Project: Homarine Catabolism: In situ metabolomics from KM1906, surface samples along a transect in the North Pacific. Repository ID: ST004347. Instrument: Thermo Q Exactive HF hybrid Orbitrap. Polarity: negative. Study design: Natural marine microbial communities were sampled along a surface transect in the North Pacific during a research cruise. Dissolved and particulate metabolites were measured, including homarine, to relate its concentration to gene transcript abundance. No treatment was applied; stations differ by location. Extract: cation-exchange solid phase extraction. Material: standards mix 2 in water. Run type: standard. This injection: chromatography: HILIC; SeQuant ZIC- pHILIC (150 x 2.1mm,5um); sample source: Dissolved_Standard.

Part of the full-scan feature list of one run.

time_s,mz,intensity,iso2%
366,102.027,1.0e6,-
366,61.017,5.2e5,-
370,61.987,2.0e6,-
373,103.039,4.6e6,-
375,106.040,1.6e6,-
378,61.987,2.0e6,-
380,61.017,6.8e5,-
381,61.017,5.4e5,-
382,106.040,1.7e6,-
382,65.013,3.9e5,-
382,107.035,3.7e5,-
384,135.944,4.2e5,-
387,100.970,4.2e5,-
392,135.030,2.9e6,-
394,157.012,6.0e5,-
394,61.987,2.1e6,-
395,107.035,4.8e5,-
398,83.024,5.5e5,-
399,61.987,2.2e6,-
399,126.904,5.9e5,-
400,237.124,4.0e5,-
401,210.059,5.2e5,-
404,80.964,1.3e6,-
404,61.995,1.1e7,-
412,101.004,4.3e5,-
413,100.970,1.2e6,-
413,101.078,6.7e5,-
417,101.042,4.6e5,-
418,61.987,2.4e6,-
418,61.001,4.8e5,-
420,106.040,2.3e6,-
420,73.028,1.1e6,-
420,100.039,7.0e5,-
420,83.024,6.4e5,-
420,109.040,5.9e5,-
420,107.035,5.8e5,-
420,132.056,4.6e5,-
420,91.029,4.3e5,-
421,101.023,2.5e8,1
421,83.013,9.4e5,-
